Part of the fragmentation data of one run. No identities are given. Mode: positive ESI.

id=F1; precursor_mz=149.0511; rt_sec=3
#peak_mz|I(rel)
81.0268|5
105.0299|100
106.0332|13
122.0184|7

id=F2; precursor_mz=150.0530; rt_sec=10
#peak_mz|I(rel)
105.0307|100
106.0314|18
140.0205|23

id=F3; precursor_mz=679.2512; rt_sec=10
#peak_mz|I(rel)
337.1056|63
338.0001|5
338.1057|9
339.1159|5
345.8403|6
361.0753|4
365.1375|100
366.1399|32
366.1839|5
366.9146|5
367.1309|5
390.8943|4
470.9222|6
486.8968|5
497.9297|6
520.4930|5
539.0249|5
565.8056|6

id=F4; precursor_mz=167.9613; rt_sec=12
#peak_mz|I(rel)
84.9547|100
85.9575|6
95.0556|5
102.9664|15
105.9588|5
110.0041|4
120.9781|10
125.9826|28
127.0212|5
128.0155|5
143.9924|24
144.9950|6
145.0289|13
146.0244|5
149.9541|4
162.0073|12
163.0446|12
167.9603|5

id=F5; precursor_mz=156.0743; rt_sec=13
#peak_mz|I(rel)
82.0077|2
83.0558|2
95.0533|2
96.0404|2
104.0091|3
104.9988|3
110.0019|6
110.0658|59
112.0427|2
123.0081|6
126.0279|4
128.0110|11
130.0578|3
134.9868|3
141.0214|4
147.0259|3
149.0136|3
156.0752|100

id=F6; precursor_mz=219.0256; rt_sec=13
#peak_mz|I(rel)
90.9715|9
116.0307|9
130.0710|5
133.0327|5
143.0202|5
150.0121|18
159.0510|8
161.0274|9
177.0055|14
177.0589|17
179.0438|5
184.0310|5
190.0515|8
191.0995|6
203.0484|7
208.0673|5
214.9601|5
219.0262|100

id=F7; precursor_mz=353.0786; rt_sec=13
#peak_mz|I(rel)
119.9979|14
130.9995|11
173.0392|48
175.0443|10
177.0056|9
193.0341|8
197.0991|10
203.0515|100
204.0530|19
205.0555|9
220.0674|14
236.0336|10
241.9944|13
245.9591|9
249.0455|11
259.0283|11
264.0704|20
323.0667|10

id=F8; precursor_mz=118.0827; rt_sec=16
#peak_mz|I(rel)
100.0247|13
118.0822|100

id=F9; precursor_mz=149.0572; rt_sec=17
#peak_mz|I(rel)
84.0382|13
85.0457|2
93.0149|3
94.0227|4
102.0498|8
105.0308|14
109.0315|4
122.0164|3
130.0468|12
131.0501|6
149.0578|100

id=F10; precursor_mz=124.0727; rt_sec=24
#peak_mz|I(rel)
96.0415|4
97.0245|6
105.0307|4
107.0326|4
110.0360|7
118.9614|4
124.0718|100

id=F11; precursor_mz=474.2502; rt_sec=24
#peak_mz|I(rel)
86.0876|13
132.0990|100
136.9252|4
147.0726|7
163.0703|17
176.1022|5
179.0638|6
221.0303|6
221.1159|5
251.0692|6
283.0805|8
285.0964|8
289.0552|5
337.1022|18
338.1056|8
338.1517|6
343.0247|7
355.0008|8

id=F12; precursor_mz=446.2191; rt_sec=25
#peak_mz|I(rel)
86.0930|25
123.0105|3
132.0991|100
133.0976|10
149.0501|5
198.0330|4
201.0725|4
230.0293|4
261.0961|3
274.9117|3
282.0475|3
287.0941|3
297.0177|3
337.1021|7
338.1097|8
356.0271|4
384.1517|3
443.0172|3

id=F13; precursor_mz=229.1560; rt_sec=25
#peak_mz|I(rel)
97.0303|6
122.0409|7
128.9478|9
131.9776|5
134.1008|5
135.9767|7
142.0832|8
146.9581|6
149.0569|12
153.0195|5
161.0133|5
167.9998|6
171.0596|5
182.9491|5
184.0561|5
191.0705|8
211.0636|8
229.1537|100

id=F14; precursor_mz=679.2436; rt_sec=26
#peak_mz|I(rel)
241.1018|4
245.1290|5
269.0970|5
318.1896|6
330.0137|5
337.1042|38
338.1049|5
338.1369|5
364.0726|5
365.0681|7
365.1356|100
366.1395|22
366.1830|4
408.8749|7
485.0662|4
505.0996|5
531.0802|4
539.0746|4

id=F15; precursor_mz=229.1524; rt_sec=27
#peak_mz|I(rel)
117.9307|3
140.0293|3
142.0802|5
142.0951|5
149.0601|10
151.0172|3
156.0043|3
172.1155|3
181.9437|3
184.0594|8
186.0751|4
194.0520|4
194.0999|3
197.0683|3
200.9430|3
210.9770|4
213.0701|3
229.1542|100

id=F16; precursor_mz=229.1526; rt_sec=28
#peak_mz|I(rel)
85.0300|5
105.0246|5
111.0771|4
123.0758|6
133.0293|5
144.9831|6
149.0592|21
153.0126|6
173.0536|4
177.0895|4
179.0254|5
184.0600|20
186.9545|6
189.0630|4
205.0073|5
211.0613|4
211.0927|8
229.1539|100

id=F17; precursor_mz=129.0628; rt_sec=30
#peak_mz|I(rel)
77.0012|8
83.0476|14
101.0671|28
125.0015|6
129.0625|100

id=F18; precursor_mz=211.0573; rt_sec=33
#peak_mz|I(rel)
83.0185|9
87.0368|9
96.0907|8
105.0298|24
106.0325|8
125.0323|9
126.0515|18
135.1244|7
146.0018|8
149.0360|8
149.0581|100
150.0689|9
160.0576|7
175.0247|9
184.9958|9
189.0467|9
189.0758|12
211.0566|61

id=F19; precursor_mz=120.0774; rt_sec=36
#peak_mz|I(rel)
103.0569|6
106.0731|6
120.0764|100

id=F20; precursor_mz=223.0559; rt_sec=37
#peak_mz|I(rel)
105.0291|12
109.0999|2
165.0483|2
176.0367|3
182.9393|2
190.0179|3
195.0180|2
195.0478|3
197.0101|2
198.9570|3
200.9675|2
201.9206|2
204.0521|2
204.1185|2
205.0970|2
216.9667|3
219.0541|2
223.0573|100

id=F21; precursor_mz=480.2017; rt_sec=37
#peak_mz|I(rel)
105.0316|5
120.0776|25
123.0315|4
149.0563|4
166.0832|100
167.0900|6
207.1035|3
224.0619|6
280.1006|4
285.0508|4
303.9120|4
332.9167|4
337.1023|13
338.1096|4
341.0873|4
357.9306|4
401.0998|4
423.0539|4

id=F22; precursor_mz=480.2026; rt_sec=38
#peak_mz|I(rel)
120.0764|16
149.0592|7
153.0478|4
154.9969|4
157.0829|4
166.0844|100
167.0883|18
175.0727|6
185.0245|5
283.0229|4
285.9106|4
337.1162|10
338.0995|7
356.0566|4
361.0333|5
385.2267|7
433.0519|4
439.1271|4

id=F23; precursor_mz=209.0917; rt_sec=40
#peak_mz|I(rel)
105.0269|7
119.0454|3
125.0950|3
127.0749|3
131.0469|4
149.0585|49
165.0769|4
168.0513|6
175.0126|6
177.0600|5
191.0793|100
192.0828|15
209.0883|56

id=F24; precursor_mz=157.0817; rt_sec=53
#peak_mz|I(rel)
94.0336|8
116.9728|9
128.0723|7
131.9706|8
133.9658|10
137.0184|7
138.0563|7
157.0801|100

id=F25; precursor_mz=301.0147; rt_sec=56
#peak_mz|I(rel)
105.0298|3
115.9962|3
142.9439|3
155.0654|3
169.0441|2
185.0789|5
186.0876|9
187.1707|2
204.0313|4
221.0574|100
222.0606|11
223.0530|9
229.0163|2
236.0349|4
240.0865|4
284.1584|3
298.1828|3
301.0150|14

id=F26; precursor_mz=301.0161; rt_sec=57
#peak_mz|I(rel)
105.0337|3
163.0639|3
169.9765|3
185.0766|5
185.8462|2
186.0894|20
204.0308|3
221.0044|2
221.0580|100
221.1630|2
222.0620|15
223.0533|14
281.1276|2
301.0160|5

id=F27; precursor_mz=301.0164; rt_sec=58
#peak_mz|I(rel)
149.0604|2
157.0819|10
158.0886|3
185.0786|7
186.0880|22
192.0732|2
204.0274|3
206.0228|3
209.0239|4
221.0576|100
221.1395|2
222.0618|11
223.0532|25
253.1283|2
256.0927|2
264.9957|2
270.1301|2
301.0154|11

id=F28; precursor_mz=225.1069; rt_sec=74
#peak_mz|I(rel)
84.9587|8
105.0264|8
112.0848|9
127.0411|6
130.9989|6
143.1055|5
147.0769|5
166.0508|7
170.9314|7
179.0641|7
182.9648|7
185.0090|6
185.0763|5
201.9612|5
208.1423|5
209.1153|6
223.0717|9
225.1094|100

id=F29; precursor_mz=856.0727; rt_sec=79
#peak_mz|I(rel)
232.0458|8
233.0774|45
234.0785|7
235.0297|7
235.0577|100
287.0398|8
365.1459|7
578.8836|7
597.4246|7
615.0960|7
626.6349|6
644.0181|61
645.0183|8
646.0128|7
699.8409|7
708.4043|7
734.8837|6
766.9028|6

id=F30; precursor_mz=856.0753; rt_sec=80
#peak_mz|I(rel)
205.0498|6
223.0871|6
233.0770|51
235.0530|100
236.0596|9
406.1593|6
519.4657|8
540.9294|6
543.0121|7
543.0594|7
616.4161|6
622.0325|11
625.0425|7
630.0668|7
644.0057|38
645.0090|23
646.9666|6
775.1411|6

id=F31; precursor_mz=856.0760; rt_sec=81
#peak_mz|I(rel)
233.0793|51
235.0591|100
236.0607|14
253.0151|6
289.0231|4
441.5133|5
555.1231|4
558.9259|6
598.1151|5
622.0326|8
625.7828|5
638.4642|7
644.0106|33
678.5423|5
719.9316|6
727.7877|5
731.5103|7
837.2810|6

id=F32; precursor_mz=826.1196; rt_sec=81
#peak_mz|I(rel)
118.0639|8
183.0952|7
188.0670|23
189.0717|10
205.0974|35
206.1004|10
209.0784|11
224.9330|7
457.9782|7
471.0632|7
475.9848|8
597.3734|6
621.9704|9
622.0305|100
623.0231|29
632.3951|7
648.4670|7
666.9579|7

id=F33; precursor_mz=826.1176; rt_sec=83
#peak_mz|I(rel)
188.0707|28
205.0963|37
266.9781|6
271.9350|6
386.0207|6
438.8256|5
503.0675|5
575.2951|6
622.0274|100
623.0356|16
650.9741|7
651.3639|5
651.9755|7
688.9757|7
692.0026|7
711.8643|7
731.0790|7
761.9550|6

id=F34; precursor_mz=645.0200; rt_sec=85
#peak_mz|I(rel)
211.0960|33
249.0605|39
292.0098|41
335.9386|25
337.1114|76
393.0964|34
411.0264|32
473.9063|34
481.0134|30
484.9668|29
541.0084|37
622.0508|28
645.0129|100

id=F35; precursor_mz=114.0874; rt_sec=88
#peak_mz|I(rel)
90.9420|5
108.9484|10
114.0878|100

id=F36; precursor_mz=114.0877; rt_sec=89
#peak_mz|I(rel)
90.9432|14
95.0776|9
114.0873|100

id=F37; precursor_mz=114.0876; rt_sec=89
#peak_mz|I(rel)
90.9432|22
108.9475|4
114.0871|100

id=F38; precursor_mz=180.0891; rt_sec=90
#peak_mz|I(rel)
105.0296|5
110.9693|4
125.0959|4
135.1162|5
143.0943|4
143.1188|5
145.0566|6
153.0046|5
160.0850|7
161.0985|5
162.0785|6
167.0219|4
167.0387|4
171.0841|100
172.0881|5
173.0444|5
175.9778|5
180.0901|81

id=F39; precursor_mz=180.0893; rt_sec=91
#peak_mz|I(rel)
97.0807|3
118.0431|5
126.0486|4
127.0479|3
140.0045|2
144.0643|4
151.0967|3
153.0760|5
159.0803|3
162.0794|4
167.0618|3
168.0471|6
170.9515|3
171.0843|100
172.0951|3
173.0454|3
176.9596|4
180.0874|52

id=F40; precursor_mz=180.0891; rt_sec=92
#peak_mz|I(rel)
107.0835|4
118.0386|7
125.0934|6
127.0452|4
144.0606|6
155.0354|7
161.0588|3
162.0804|6
171.0839|100
173.0817|3
180.0903|35

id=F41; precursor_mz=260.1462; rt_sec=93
#peak_mz|I(rel)
84.0396|9
125.0926|29
143.1033|29
159.0710|9
162.0774|14
169.0340|9
171.0832|100
174.0703|8
180.0631|11
180.0903|79
181.0979|8
183.0911|9
200.0729|8
202.9959|9
217.0737|23
218.0793|16
218.9845|10
243.0345|11

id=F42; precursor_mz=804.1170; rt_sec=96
#peak_mz|I(rel)
165.0889|3
183.0546|2
183.0979|100
184.1004|10
205.0475|3
211.8975|3
413.9749|4
422.3241|3
448.0053|3
499.9393|3
596.6702|2
617.1207|2
632.4778|3
636.9933|2
642.9801|4
644.0039|20
644.0926|3
645.0034|4

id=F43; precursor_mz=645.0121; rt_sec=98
#peak_mz|I(rel)
236.0987|53
268.0015|58
337.1047|82
352.8098|63
402.9101|68
418.9413|76
427.3717|55
429.3656|84
437.3208|58
443.5136|68
449.1271|79
456.1220|76
462.8401|55
466.9711|74
499.1061|68
509.5276|63
563.5674|63
645.0121|100

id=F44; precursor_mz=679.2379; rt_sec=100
#peak_mz|I(rel)
195.1035|6
237.9948|7
265.0115|5
337.1053|68
338.1107|5
365.1407|100
365.6805|5
366.1351|38
386.9847|7
423.0689|5
466.9994|6
473.8089|4
488.4268|8
561.1801|5
581.0593|7
585.0159|6
622.0357|6
649.0958|5

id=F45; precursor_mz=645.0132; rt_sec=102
#peak_mz|I(rel)
295.1181|74
314.9823|42
327.1711|49
337.1051|93
365.1401|84
407.9704|49
414.8580|44
441.1479|56
452.0544|51
466.5525|47
501.4429|60
554.0071|56
574.0359|51
584.4526|100
588.7723|47
595.9820|44
602.0134|58
636.0563|44

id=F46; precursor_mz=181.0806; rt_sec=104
#peak_mz|I(rel)
97.9664|7
141.9545|23
143.0091|9
149.0082|8
153.0216|5
157.0300|9
157.9732|14
159.9674|25
165.0814|5
169.0351|9
181.0817|100

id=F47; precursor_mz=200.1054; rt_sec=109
#peak_mz|I(rel)
84.9550|3
107.0501|3
124.0279|3
125.9613|3
128.9460|3
140.0446|15
142.0439|2
142.9467|2
163.0453|4
173.0574|3
174.0873|2
176.9833|4
182.0961|2
190.9610|3
193.0086|3
200.1069|100

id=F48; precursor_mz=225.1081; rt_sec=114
#peak_mz|I(rel)
105.0318|5
121.1023|4
122.9048|5
126.9676|7
151.0368|7
154.9418|7
160.0500|8
191.1046|7
203.0595|6
209.0493|6
211.1479|5
218.9780|4
225.1079|100

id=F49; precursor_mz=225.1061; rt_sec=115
#peak_mz|I(rel)
119.0812|48
125.9825|67
127.1140|88
136.9308|62
139.0383|86
141.9579|100
149.0950|64
177.0130|57
179.0846|74
184.9653|69
200.0086|86
200.0535|64
207.1100|74
208.0801|50
213.9763|40

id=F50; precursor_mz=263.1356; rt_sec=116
#peak_mz|I(rel)
106.0565|6
132.0752|5
151.0373|4
203.0540|5
213.0591|6
224.0153|9
227.0592|6
237.0838|4
240.8887|4
256.0583|6
261.1300|100

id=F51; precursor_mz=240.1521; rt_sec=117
#peak_mz|I(rel)
89.0543|100
107.0688|5
125.0877|4
133.0843|74
134.0796|7
137.0629|4
159.0728|4
163.0742|14
164.0707|4
172.9482|5
177.1095|4
179.0612|3
181.0515|6
195.0985|4
195.1210|10
221.0719|6
225.0915|3
230.0887|4

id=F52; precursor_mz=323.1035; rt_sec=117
#peak_mz|I(rel)
105.0287|7
197.9453|6
207.0610|10
224.1112|8
234.9620|7
235.0845|7
237.8486|10
249.1184|12
251.0897|8
263.7290|25
277.0970|100
278.1043|10
295.1055|8
301.1163|6
304.1164|7
307.1282|9
321.1483|6
323.1067|11

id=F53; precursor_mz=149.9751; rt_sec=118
#peak_mz|I(rel)
105.0239|9
105.0418|4
106.9964|6
130.0579|10
131.0002|6
131.0874|5
134.9515|4
147.1860|4
149.9762|100

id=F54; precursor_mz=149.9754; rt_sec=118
#peak_mz|I(rel)
103.0012|4
105.0277|11
107.0773|3
119.0305|3
131.9992|8
149.9753|100

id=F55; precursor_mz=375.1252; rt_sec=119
#peak_mz|I(rel)
131.0070|3
149.0590|18
167.0249|3
195.1242|5
246.9921|3
252.8931|3
268.0459|4
290.0323|3
293.0622|6
308.0768|3
310.2891|3
311.0743|3
313.1343|9
314.1541|3
315.1175|3
344.1202|3
351.0402|3
375.1266|100

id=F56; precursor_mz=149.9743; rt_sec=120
#peak_mz|I(rel)
105.0280|5
126.0382|9
137.0594|7
146.0293|7
149.9742|100

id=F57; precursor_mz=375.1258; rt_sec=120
#peak_mz|I(rel)
84.0751|4
105.0276|5
116.0689|4
131.0004|4
146.0524|3
149.0554|11
231.0654|4
272.0961|4
276.9980|4
313.1230|5
321.0701|5
321.2905|3
340.0261|4
348.1560|6
355.0966|6
356.1323|3
369.0241|5
375.1252|100

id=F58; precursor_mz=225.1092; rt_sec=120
#peak_mz|I(rel)
94.0584|3
141.9493|4
149.0049|3
161.0788|5
167.1131|3
176.9807|4
181.9462|6
207.0929|5
207.1380|3
207.1674|3
223.0768|6
225.1085|100

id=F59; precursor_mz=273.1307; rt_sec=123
#peak_mz|I(rel)
83.0785|5
144.9545|7
180.9754|4
181.0230|6
192.9435|7
204.0320|8
206.9580|5
210.1134|5
214.1100|4
215.0858|47
225.0476|4
227.1467|5
232.9686|5
246.9770|4
247.0848|12
260.9882|6
271.0740|4
273.1335|100

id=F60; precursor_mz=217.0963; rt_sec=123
#peak_mz|I(rel)
97.0523|8
106.0352|6
139.0267|6
141.0891|12
144.0784|100
145.0651|5
145.0781|6
146.9954|4
147.0689|6
155.1006|4
167.0172|6
171.0909|13
181.0807|9
182.0879|5
183.1021|5
197.0145|6
215.0574|6
217.0990|64

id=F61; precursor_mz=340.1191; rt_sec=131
#peak_mz|I(rel)
163.0712|15
213.0540|6
239.1085|2
258.1603|2
277.1096|3
291.0793|2
321.1695|2
322.1078|100
322.2986|2
323.0393|2
323.1165|14
337.1069|3
338.1078|48
340.1185|23

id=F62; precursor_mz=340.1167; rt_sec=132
#peak_mz|I(rel)
105.0299|13
152.0814|6
159.9933|8
163.0741|23
166.0692|6
170.0603|6
171.0876|12
217.0341|10
251.1007|7
265.0917|8
309.1390|7
321.1450|7
322.0695|9
322.1061|61
323.1062|11
337.1061|16
338.1087|100
340.1214|12

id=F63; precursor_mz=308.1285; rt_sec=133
#peak_mz|I(rel)
87.0383|1
94.0619|1
187.0733|2
197.0577|2
215.0685|20
216.0737|4
251.1012|1
291.1334|1
306.1098|1
306.1651|1
308.1285|100

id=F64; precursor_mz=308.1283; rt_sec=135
#peak_mz|I(rel)
85.0330|1
94.0561|1
147.0446|1
169.0625|1
171.0873|1
173.0509|1
186.9960|1
197.0601|3
208.0722|1
215.0685|18
216.0756|3
241.0025|1
246.1428|1
268.0724|1
290.1136|1
306.1079|1
306.1766|1
308.1287|100

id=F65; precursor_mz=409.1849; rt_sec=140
#peak_mz|I(rel)
150.1003|4
189.1256|3
206.0856|3
222.0788|4
223.0849|4
227.0570|6
239.0862|5
240.1134|4
241.1421|6
250.0810|4
270.0919|3
353.0709|3
354.7280|5
365.1470|4
391.1956|11
392.6945|4
407.1896|11
409.1850|100

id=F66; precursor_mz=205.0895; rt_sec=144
#peak_mz|I(rel)
105.0281|4
121.0645|4
133.0967|3
149.0963|4
151.1389|4
155.0444|4
158.0580|4
158.8485|4
161.0644|21
163.0971|4
173.0615|5
182.0377|3
183.0774|9
187.0940|6
188.1010|3
190.0875|4
203.0653|5
205.0905|100

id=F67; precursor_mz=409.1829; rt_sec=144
#peak_mz|I(rel)
106.0238|6
124.0375|6
209.0763|3
222.1193|4
238.1122|5
239.0997|4
241.0810|3
249.1079|11
250.0208|3
250.0725|8
261.0643|4
268.0759|3
285.1778|3
349.1840|8
366.1420|3
377.1740|3
407.1898|96
409.1824|100

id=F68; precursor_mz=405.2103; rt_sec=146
#peak_mz|I(rel)
85.0207|9
163.0522|8
193.0852|9
203.0692|8
214.1451|8
225.0892|13
233.0933|12
237.1174|12
239.1133|15
249.0930|11
251.1070|10
299.1141|11
306.7249|9
343.0685|8
347.1636|41
348.1678|9
403.1281|12
405.2116|100

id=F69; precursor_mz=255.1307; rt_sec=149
#peak_mz|I(rel)
83.0175|5
111.0757|5
125.0894|4
131.0823|4
135.0772|5
150.0586|5
167.0694|5
171.0902|6
179.0365|4
195.0968|100
196.1001|16
201.0505|4
202.0475|5
207.0625|6
218.0668|5
227.0672|5
234.9548|4
237.1107|7

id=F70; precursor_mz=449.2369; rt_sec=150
#peak_mz|I(rel)
167.0263|3
207.0691|3
219.0710|3
225.1067|3
241.0959|3
255.0314|4
259.0839|3
265.1617|3
309.2070|4
331.0253|3
339.0958|4
372.1126|3
391.1953|30
392.1905|7
399.1111|3
432.1175|4
447.1400|3
449.2367|100

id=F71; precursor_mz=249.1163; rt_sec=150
#peak_mz|I(rel)
134.0286|3
138.0402|3
140.0511|3
161.0658|3
175.0953|4
183.0751|4
187.1148|3
189.0484|3
189.1035|3
191.1037|4
197.0132|3
205.0879|8
205.1146|4
207.0522|4
208.0899|3
218.0951|8
227.1012|15
249.1160|100

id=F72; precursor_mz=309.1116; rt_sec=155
#peak_mz|I(rel)
145.0452|9
200.0303|15
211.0742|100
212.0779|27
225.0866|51
226.0869|9
231.0820|11
247.0766|10
249.0865|21
253.1210|12
263.1090|33
265.0836|10
267.1040|13
273.0886|16
291.1040|56
292.1065|17
307.1547|20
309.1149|69

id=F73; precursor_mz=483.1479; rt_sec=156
#peak_mz|I(rel)
194.0833|5
226.0912|4
281.1043|4
281.1376|4
283.1460|6
311.0680|4
329.0921|8
339.1008|6
349.1803|6
357.0456|4
368.1926|4
386.1493|4
419.2343|4
421.1523|4
445.0529|6
481.1988|4
481.2591|27
483.1489|100

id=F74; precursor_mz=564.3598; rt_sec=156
#peak_mz|I(rel)
89.0553|32
133.0825|55
175.0946|4
177.1096|33
221.1389|13
249.0766|6
265.1728|4
281.1363|4
283.1482|5
327.2081|8
337.1068|50
338.1093|9
358.9923|4
371.2304|6
399.1109|5
547.3333|100
548.3362|27
564.3634|92

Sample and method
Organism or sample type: Homo sapiens
Acquired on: maXis
Clinical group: healthy
Material: skin
Title: DrugMetabolism
